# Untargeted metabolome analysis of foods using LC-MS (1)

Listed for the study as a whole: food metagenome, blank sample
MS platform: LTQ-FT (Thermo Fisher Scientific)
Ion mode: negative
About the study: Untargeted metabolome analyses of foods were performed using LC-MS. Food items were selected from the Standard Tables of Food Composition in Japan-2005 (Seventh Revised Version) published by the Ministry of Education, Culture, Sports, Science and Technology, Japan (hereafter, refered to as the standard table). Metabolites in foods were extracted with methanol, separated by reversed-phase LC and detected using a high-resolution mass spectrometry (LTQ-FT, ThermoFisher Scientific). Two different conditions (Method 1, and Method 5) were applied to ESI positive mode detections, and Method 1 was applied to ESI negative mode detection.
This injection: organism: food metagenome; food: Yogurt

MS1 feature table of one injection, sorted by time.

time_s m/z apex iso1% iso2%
808 614.745 2.4e4 - -
808 716.226 2.3e4 - -
808 519.215 2.3e4 27 -
808 886.392 2.2e4 40 -
808 750.211 2.2e4 - -
808 516.975 2.1e4 - -
808 1007.455 2.1e4 - -
808 411.960 2.1e4 - -
808 612.650 2.0e4 - -
808 560.324 1.8e4 - -
808 1034.217 1.8e4 - -
808 597.142 1.7e4 - -
808 789.187 1.6e4 - -
808 748.649 1.5e4 - -
808 481.136 1.4e4 - -
808 690.556 1.4e4 - -
808 563.839 1.3e4 - -
808 613.830 1.3e4 - -
808 610.569 1.3e4 - -
808 518.840 1.3e4 - -
808 846.080 1.3e4 - -
808 847.077 1.2e4 - -
808 613.696 1.1e4 - -
808 615.798 1.1e4 - -
808 792.148 1.0e4 - -
808 628.230 1.0e4 - -
808 483.075 9.7e3 - -
808 482.104 9.5e3 - -
808 480.493 9.3e3 - -
808 560.761 9.3e3 - -
808 966.315 9.1e3 - -
808 845.086 8.9e3 - -
808 552.447 8.5e3 - -
808 1001.529 7.9e3 - -
808 481.781 7.7e3 - -
808 562.515 7.4e3 - -
808 448.261 7.0e3 - -
808 435.951 7.0e3 - -
808 745.544 6.8e3 - -
808 561.637 6.7e3 - -
808 611.608 6.7e3 - -
808 167.021 6.6e3 - -
808 516.233 6.5e3 - -
808 424.960 6.1e3 - -
808 957.132 6.1e3 - -
808 480.814 5.9e3 - -
808 946.103 5.8e3 - -
808 328.046 5.8e3 - -
810 1064.205 3.8e4 57 -
810 1106.523 3.5e4 - -
810 1007.323 2.5e4 28 -
810 1095.460 2.5e4 - -
810 725.215 2.4e4 21 -
810 690.538 2.3e4 - -
810 624.237 2.3e4 - -
810 613.813 2.2e4 - -
810 908.254 1.9e4 - -
810 747.093 1.9e4 - -
810 1148.347 1.8e4 34 -
810 677.028 1.7e4 - -
810 694.279 1.6e4 - -
810 1078.494 1.6e4 61 -
810 1237.602 1.6e4 46 -
810 689.112 1.6e4 - -
810 1120.623 1.4e4 - -
810 1124.126 1.4e4 - -
810 552.434 1.4e4 - -
810 886.306 1.3e4 - -
810 1127.652 1.3e4 - -
810 1298.552 1.3e4 - -
810 845.309 1.2e4 - -
810 1021.519 1.2e4 - -
810 424.951 1.2e4 - -
810 394.599 1.2e4 - -
810 383.047 1.2e4 - -
810 839.169 1.2e4 - -
810 1186.492 1.1e4 - -
810 433.963 1.1e4 - -
810 1254.456 1.1e4 - -
810 1122.373 1.1e4 - -
810 1354.019 1.0e4 - -
810 1101.427 1.0e4 - -
810 674.488 1.0e4 - -
810 1125.886 1.0e4 - -
810 1229.488 1.0e4 - -
810 630.188 9.5e3 - -
810 1190.502 9.4e3 - -
810 1343.897 9.4e3 - -
810 671.967 9.3e3 - -
810 559.452 9.1e3 - -
810 1049.467 8.8e3 - -
810 502.215 8.5e3 - -
810 1348.940 8.4e3 - -
810 633.274 8.1e3 - -
810 680.896 8.1e3 - -
810 841.247 8.0e3 - -
810 982.476 7.9e3 - -
810 460.364 7.9e3 - -
810 614.243 7.7e3 - -
810 920.713 7.7e3 - -
810 840.149 7.6e3 - -
810 518.092 7.5e3 - -
810 564.724 7.4e3 - -
810 533.935 7.4e3 - -
810 758.333 7.3e3 - -
810 394.606 7.2e3 - -
810 502.223 6.0e3 - -
812 1259.595 3.3e4 57 26
812 903.433 2.7e4 - -
812 1104.471 2.6e4 43 -
812 816.146 2.6e4 33 -
812 589.031 2.2e4 - -
812 711.405 1.8e4 - -
812 613.021 1.8e4 - -
812 857.222 1.4e4 - -
812 320.062 1.4e4 - -
812 665.941 1.3e4 29 -
812 1049.251 1.2e4 - -
812 800.172 1.1e4 - -
812 298.070 9.6e3 - -
812 624.119 9.3e3 - -
812 565.001 8.2e3 - -
814 650.985 2.0e4 17 -
814 635.012 1.2e4 - -
814 1064.423 1.0e4 35 -
814 391.968 9.5e3 - -
814 550.045 7.2e3 - -
814 407.005 6.1e3 - -
817 1067.566 3.0e4 54 18
817 763.119 1.0e4 25 -
817 458.959 9.6e3 - -
817 442.985 7.8e3 - -
817 591.209 7.0e3 - -
819 377.086 4.1e4 - -
819 489.146 3.4e4 14 -
819 872.395 1.2e4 33 -
822 509.138 1.1e4 21 -
822 461.151 6.8e3 - -
826 669.069 8.8e3 28 -
826 441.034 7.2e3 - -
829 379.083 3.3e4 - -
829 513.087 8.4e3 19 -
832 471.076 2.4e4 - -
832 455.102 6.4e3 - -
837 743.273 6.8e3 27 -
839 604.247 1.4e4 22 -
839 813.193 7.6e3 34 -
842 470.152 2.7e4 15 -
842 648.272 1.1e4 25 -
842 461.047 1.1e4 11 31
842 594.218 7.9e3 - -
842 431.134 7.7e3 - -
842 690.581 6.3e3 - -
845 684.229 6.6e3 23 -
847 613.824 7.9e3 - -
847 803.163 7.8e3 27 -
847 531.066 7.0e3 - -
852 431.134 1.1e4 - -
852 737.140 1.0e4 32 -
852 800.432 1.0e4 48 -
852 690.565 7.6e3 - -
852 594.198 6.9e3 - -
854 586.285 3.0e4 21 -
854 632.205 1.2e4 23 -
854 612.040 7.5e3 - -
854 966.124 6.5e3 40 -
854 557.095 5.9e3 - -
859 642.166 2.9e4 20 6
859 575.093 1.4e4 17 -
859 525.087 1.4e4 24 -
859 867.204 1.1e4 39 -
859 300.049 1.1e4 - -
859 574.085 8.8e3 - -
862 433.145 2.3e4 19 -
862 555.118 1.5e4 - -
862 913.210 1.2e4 39 12
864 601.140 1.8e4 24 -
864 857.220 1.7e4 - -
866 643.090 8.7e3 - -
869 543.155 2.2e4 - -
869 690.539 7.3e3 - -
869 551.100 6.5e3 - -
869 819.161 5.9e3 - -
871 593.194 3.0e4 - -
871 774.261 2.4e4 - -
871 688.244 1.0e4 25 -
871 455.099 9.5e3 21 -
871 1161.278 8.5e3 - -
874 269.088 1.7e4 - -
874 440.090 1.5e4 - -
874 901.246 1.3e4 - -
876 567.074 1.7e4 - -
879 627.116 6.6e3 - -
884 505.074 1.2e4 - -
884 613.812 6.9e3 - -
887 499.129 2.0e4 17 -
889 683.226 2.9e4 - -
891 379.083 2.8e4 - -
893 690.546 6.4e3 - -
898 847.191 7.1e3 28 -
903 300.049 7.9e3 - -
908 341.109 3.5e4 - -
911 439.077 2.1e4 12 -
919 433.145 2.0e4 - -
921 379.083 2.7e4 - -
940 379.083 2.3e4 - -
940 471.136 1.3e4 18 -
972 379.083 2.4e4 - -
977 433.145 1.6e4 - -
977 471.076 1.6e4 16 -
996 502.216 6.0e3 22 -
1041 379.083 1.9e4 - -
1061 379.083 2.4e4 - -
1061 549.168 9.6e3 - -
1069 378.089 8.5e3 - -
1072 404.105 8.6e3 - -
1098 662.103 1.2e4 19 -
1098 1004.221 6.3e3 41 -
1101 378.089 6.8e3 - -
1109 251.077 7.1e3 - -
1109 378.089 6.9e3 - -
1115 590.231 3.1e4 20 -
1115 662.252 7.4e3 - -
1115 932.348 7.0e3 - -
1118 634.257 3.1e4 - -
1118 231.968 2.2e4 - -
1118 574.085 1.7e4 - -
1118 486.032 1.6e4 - -
1118 575.093 1.2e4 19 -
1118 440.026 1.1e4 - -
1118 531.066 1.1e4 - -
1118 512.047 6.1e3 - -
1118 482.057 5.9e3 - -
1121 674.215 1.9e4 24 -
1121 333.963 8.1e3 - -
1121 191.019 7.6e3 - -
1121 584.053 5.8e3 - -
1123 627.985 3.8e4 59 13
1123 411.959 1.7e4 36 -
1123 383.047 1.3e4 - -
1123 946.102 8.4e3 - -
1123 407.005 8.3e3 - -
1125 421.003 2.7e4 11 -
1125 359.048 2.6e4 - -
1125 597.142 1.7e4 - -
1125 620.272 1.7e4 17 -
1125 812.298 1.5e4 - -
1125 1090.576 1.4e4 - -
1125 405.029 1.3e4 - -
1125 595.211 1.2e4 - -
1125 843.104 1.0e4 - -
1125 613.021 9.8e3 - -
1125 562.954 9.5e3 - -
1125 614.742 9.3e3 - -
1125 964.834 9.2e3 - -
1125 965.312 9.2e3 30 -
1125 690.552 8.8e3 - -
1125 613.825 8.6e3 - -
1125 519.214 8.1e3 30 17
1125 517.721 8.0e3 - -
1125 495.147 8.0e3 - -
1125 750.209 7.9e3 - -
1125 612.651 7.7e3 - -
1125 677.024 7.0e3 - -
1125 789.197 6.9e3 - -
1125 562.076 6.7e3 - -
1125 561.200 6.5e3 - -
1125 675.754 6.5e3 - -
1125 516.978 6.4e3 - -
1125 748.650 6.4e3 - -
1125 747.097 6.4e3 - -
1125 552.445 6.4e3 - -
1125 959.692 6.3e3 - -
1128 716.226 2.5e4 31 -
1128 872.176 1.6e4 50 -
1128 725.215 1.5e4 - -
1128 857.222 1.2e4 29 -
1128 1014.470 1.2e4 47 -
1128 908.253 1.0e4 - -
1128 690.533 8.2e3 - -
1128 1120.629 6.4e3 - -
1128 665.194 6.3e3 - -
1128 488.200 6.3e3 35 -
1130 320.062 1.3e4 - -
1130 691.291 1.2e4 26 -
1132 509.138 3.6e4 17 -
1132 586.048 1.9e4 - -
1132 489.146 1.3e4 20 -
1132 341.109 1.2e4 - -
1132 298.070 6.9e3 - -
1135 670.162 4.1e4 21 -
1135 328.045 2.6e4 - -
1135 571.092 1.4e4 - -
1138 593.194 5.9e3 - -
1143 379.083 1.2e4 - -
1143 957.466 1.1e4 38 -
1149 642.166 7.3e3 23 -
1149 433.145 7.1e3 - -
1149 720.205 6.5e3 - -
1152 439.086 3.5e4 - -
1152 703.346 1.4e4 31 5
1158 632.205 6.9e3 - -
1158 427.184 5.9e3 23 -
1161 598.332 9.8e3 22 -
1161 489.146 9.0e3 - -
1161 781.202 8.3e3 29 -
1167 515.102 7.2e3 28 -
1170 341.109 2.6e4 10 -
1170 683.225 1.2e4 25 6
1170 893.412 7.1e3 39 -
1173 729.231 3.5e4 24 6
1173 886.391 3.4e4 32 8
1173 719.202 2.9e4 - -
1173 721.199 8.2e3 - -
1173 617.290 6.7e3 - -
1176 489.183 7.3e3 21 -
1176 573.669 6.7e3 - -
1179 633.274 1.5e4 25 -
1188 560.183 6.2e3 23 -
1191 532.188 2.4e4 17 3
1191 512.047 7.8e3 13 -
1194 531.279 3.3e4 23 2
1194 621.189 1.4e4 22 4
1194 483.094 6.8e3 17 -
1194 839.208 5.9e3 - -
1197 1046.469 6.0e3 43 13
1200 806.318 6.9e3 30 -
1210 519.242 1.8e4 18 -
1216 404.105 6.1e3 - -
1216 799.378 6.0e3 37 8
1219 379.083 1.2e4 - -
1222 729.230 2.5e4 - -
1222 472.167 9.5e3 19 -
1222 683.225 7.7e3 29 6
1226 341.109 2.3e4 12 2
1229 773.257 7.4e3 30 9
1232 614.243 8.6e3 27 4
1232 1007.322 8.4e3 43 14
1232 515.102 6.4e3 17 -
1238 432.210 3.5e4 16 1
1238 774.326 6.6e3 25 8
1341 745.336 1.6e4 30 6
1352 389.204 2.7e4 13 -
1367 875.495 2.0e4 36 8
1374 756.389 6.1e3 32 8
1378 919.368 6.9e3 32 7
1381 906.389 7.7e3 39 8
1385 327.085 1.4e4 8 -
1393 773.405 1.1e4 33 7
1393 1036.428 7.6e3 45 -
1403 1061.566 1.9e4 51 11
1407 1007.453 3.1e4 43 12
1410 692.337 2.2e4 23 4
1410 743.273 6.8e3 30 8
1414 770.362 2.6e4 29 5
1414 716.266 1.7e4 25 6
1425 829.388 2.3e4 36 6
1425 997.423 1.9e4 43 12
1425 1030.518 1.7e4 41 13
1428 962.460 2.0e4 46 12
1428 1115.517 7.7e3 51 15
1428 375.189 5.9e3 14 -
1435 704.311 6.8e3 31 -
1438 711.273 1.4e4 22 6
1438 727.236 9.9e3 24 9
1438 674.306 6.8e3 - -
1441 801.364 2.4e4 35 5
1441 492.283 6.9e3 24 -
1444 964.449 1.2e4 42 14
1454 1106.523 9.8e3 45 15
1462 935.422 6.8e3 37 -
1466 1244.561 1.4e4 55 24
1466 621.775 1.0e4 60 -
1469 502.216 9.3e3 20 -
1469 836.356 6.8e3 39 -
1473 1101.427 2.6e4 46 15
1473 550.210 8.0e3 - -
1473 591.209 7.5e3 21 -
1473 743.273 6.6e3 30 9
1476 1192.696 2.1e4 57 19
1480 1229.486 1.3e4 55 19
1487 1178.535 9.9e3 56 19
1490 299.063 1.1e4 - -
1497 592.740 2.7e4 47 -
1497 1186.491 1.4e4 48 21
1504 946.504 2.7e4 40 8
1504 775.373 7.3e3 - -
1507 592.274 6.7e3 - -
1510 431.215 6.1e3 18 -
1520 1199.715 1.1e4 50 21
1529 768.546 2.8e4 34 7
1532 1035.487 8.3e3 47 -
1535 531.279 9.8e3 22 -
1535 958.534 8.0e3 45 -
1544 716.226 7.2e3 30 -
1547 506.230 9.5e3 21 -
1556 845.494 8.9e3 40 -
1556 800.431 8.4e3 37 -
1556 630.256 6.1e3 22 -
1556 687.225 5.9e3 22 -
